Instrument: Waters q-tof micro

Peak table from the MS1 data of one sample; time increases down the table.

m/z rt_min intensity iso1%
840.571 4.38 4.3e3 39
812.539 4.38 4.2e3 -
887.653 4.38 1.5e3 -
804.494 4.39 1.6e3 -
816.630 4.39 1.4e3 -
653.550 4.39 7.7e3 42
718.598 4.39 6.5e3 -
830.566 4.39 5.7e3 48
731.579 4.39 4.3e3 -
840.601 4.39 1.9e3 -
863.558 4.39 1.6e3 -
719.583 4.39 2.9e3 -
930.612 4.39 1.9e3 -
763.601 4.39 1.8e3 -
713.502 4.39 1.4e3 -
738.516 4.40 9.7e3 37
736.529 4.40 4.1e3 -
913.579 4.40 3.3e3 54
518.494 4.40 5.9e3 -
844.600 4.40 1.4e3 -
736.519 4.41 2.9e3 -
908.611 4.41 2.8e3 -
576.532 4.41 1.7e3 -
911.561 4.41 3.4e3 59
864.638 4.41 2.4e3 37
756.597 4.41 2.3e3 75
816.558 4.41 1.4e3 -
508.282 4.41 7.9e3 -
707.521 4.41 1.4e3 -
385.274 4.42 5.4e3 39
706.019 4.42 3.9e3 -
512.504 4.42 2.6e3 42
519.497 4.42 2.2e3 -
771.594 4.42 1.4e3 -
764.537 4.42 2.4e3 -
390.276 4.42 1.8e3 -
364.262 4.43 1.0e4 22
837.609 4.43 3.9e3 -
509.284 4.43 2.7e3 -
633.519 4.43 2.1e3 64
824.614 4.43 2.0e3 35
538.528 4.43 1.5e3 -
786.486 4.43 2.9e3 -
777.556 4.43 4.2e3 -
797.522 4.43 2.7e3 -
488.481 4.43 1.7e3 34
730.523 4.44 1.5e3 -
886.634 4.44 1.1e4 -
804.555 4.44 1.0e4 -
842.570 4.44 5.4e3 53
791.555 4.44 1.6e3 -
563.541 4.44 1.3e3 -
745.557 4.45 2.4e3 -
653.541 4.45 1.7e3 -
756.538 4.45 1.5e3 -
784.737 4.45 2.6e3 -
731.594 4.45 2.5e3 -
856.582 4.45 2.3e3 65
901.576 4.45 1.9e3 49
795.600 4.45 9.4e3 -
814.567 4.45 7.6e3 49
887.636 4.45 6.4e3 30
784.871 4.45 6.0e3 -
591.535 4.45 5.4e3 48
724.530 4.45 5.3e3 -
796.519 4.45 4.7e3 -
788.608 4.45 4.2e3 -
805.556 4.45 4.1e3 -
641.552 4.45 3.9e3 42
617.551 4.45 2.7e3 -
785.037 4.45 1.8e3 -
642.549 4.45 1.6e3 -
784.840 4.46 2.3e3 -
712.487 4.46 1.7e3 -
653.552 4.46 1.5e3 -
814.577 4.46 8.5e3 43
822.533 4.46 4.7e3 -
764.516 4.46 3.5e3 -
602.519 4.46 1.8e3 -
842.635 4.46 1.7e3 -
655.567 4.46 5.1e3 -
693.553 4.46 2.6e3 -
712.510 4.46 2.2e3 -
851.558 4.46 1.6e3 60
692.506 4.47 3.0e3 -
577.515 4.47 2.8e3 -
739.511 4.47 2.8e3 -
915.597 4.47 2.3e3 -
672.501 4.47 1.9e3 -
873.573 4.47 1.8e3 -
771.508 4.47 1.7e3 -
672.491 4.48 2.2e3 44
783.578 4.48 1.7e3 -
800.558 4.48 2.1e3 -
604.536 4.48 2.0e3 -
848.616 4.48 1.1e4 56
738.512 4.48 6.6e3 -
758.496 4.48 2.9e3 -
613.555 4.48 2.6e3 57
805.559 4.48 1.6e3 -
